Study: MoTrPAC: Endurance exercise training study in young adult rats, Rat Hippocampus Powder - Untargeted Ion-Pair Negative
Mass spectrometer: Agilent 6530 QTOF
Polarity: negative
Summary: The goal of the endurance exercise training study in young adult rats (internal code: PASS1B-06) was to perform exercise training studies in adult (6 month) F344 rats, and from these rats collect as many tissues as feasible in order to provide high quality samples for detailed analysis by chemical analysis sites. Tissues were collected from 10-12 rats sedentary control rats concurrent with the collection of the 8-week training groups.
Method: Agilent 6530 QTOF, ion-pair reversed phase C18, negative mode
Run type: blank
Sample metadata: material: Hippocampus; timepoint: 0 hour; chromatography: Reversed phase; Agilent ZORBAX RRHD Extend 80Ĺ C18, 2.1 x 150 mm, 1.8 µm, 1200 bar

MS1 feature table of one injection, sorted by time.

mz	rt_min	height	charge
374.996	7.72	8.6e2	-
665.965	7.72	8.2e2	-
392.139	7.72	7.0e2	-
128.950	7.72	6.7e2	-
507.039	7.72	6.6e2	-
622.972	7.74	2.1e3	1
556.968	7.74	1.8e3	-
618.179	7.74	1.4e3	-
464.990	7.74	1.3e3	-
564.987	7.74	1.3e3	-
700.933	7.74	1.2e3	-
656.962	7.74	1.1e3	-
599.962	7.74	9.1e2	-
563.993	7.74	8.5e2	-
258.991	7.74	7.3e2	-
904.943	7.74	7.2e2	-
472.147	7.75	1.9e3	-
660.168	7.75	1.5e3	-
686.978	7.75	1.5e3	-
786.977	7.75	1.2e3	-
463.165	7.75	9.1e2	-
581.140	7.75	9.1e2	-
590.121	7.75	8.1e2	-
955.972	7.75	7.2e2	-
804.955	7.75	7.0e2	-
143.991	7.77	2.0e3	-
663.141	7.77	8.7e2	-
518.950	7.77	8.5e2	-
629.996	7.77	7.8e2	-
472.002	7.79	1.0e3	-
219.977	7.79	8.4e2	-
631.968	7.80	1.3e3	-
457.148	7.80	1.1e3	-
375.145	7.80	9.4e2	-
483.959	7.82	1.2e3	-
543.944	7.82	1.0e3	-
381.163	7.82	8.6e2	-
225.994	7.82	7.5e2	-
425.972	7.85	1.5e3	-
519.930	7.85	8.3e2	-
565.961	7.85	8.3e2	-
549.963	7.85	8.2e2	-
638.971	7.85	7.9e2	-
607.950	7.89	1.1e3	-
516.962	7.90	1.0e3	-
390.000	7.90	9.2e2	-
299.159	7.90	8.6e2	-
583.964	7.92	9.0e2	-
383.983	8.00	9.6e2	-
468.959	8.00	8.3e2	-
644.988	8.00	7.0e2	-
231.943	8.02	7.7e2	-
620.997	8.04	9.2e2	-
522.973	8.04	8.3e2	-
352.246	8.04	7.2e2	-
554.004	8.07	7.6e2	-
501.956	8.07	7.5e2	-
296.183	8.09	7.9e2	-
393.117	8.10	7.9e2	-
243.899	8.15	9.9e2	-
161.914	8.19	7.2e2	-
255.231	8.19	7.1e2	-
565.962	8.19	7.1e2	-
583.961	8.20	9.2e2	-
589.975	8.29	1.2e3	-
225.926	8.32	1.3e3	-
465.986	8.32	1.3e3	-
305.022	8.32	7.2e2	-
343.968	8.33	8.2e2	-
538.996	8.33	7.7e2	-
669.004	8.35	7.1e2	-
234.976	8.42	7.5e2	-
580.986	8.42	6.9e2	-
598.961	8.43	7.0e2	-
131.945	8.53	7.9e2	-
556.974	8.53	6.8e2	-
361.075	8.57	2.0e3	-
547.988	8.57	7.4e2	-
346.297	8.57	6.8e2	-
100.934	8.58	1.1e3	-
115.920	8.58	8.1e2	-
483.958	8.58	7.5e2	-
446.052	8.60	8.8e2	-
132.924	8.62	1.6e3	-
868.065	8.63	6.7e2	-
984.996	8.67	1.0e3	-
358.199	8.68	9.6e2	-
474.976	8.73	8.2e2	-
589.978	8.75	1.0e3	-
982.015	8.75	9.0e2	-
352.243	8.77	6.8e2	-
346.295	8.78	1.0e3	-
299.007	8.78	9.9e2	-
571.852	8.78	9.5e2	-
562.983	8.78	6.6e2	-
483.957	8.87	6.8e2	-
305.025	8.88	7.0e2	-
511.016	8.88	6.9e2	-
280.159	8.92	7.1e2	-
516.961	8.93	7.2e2	-
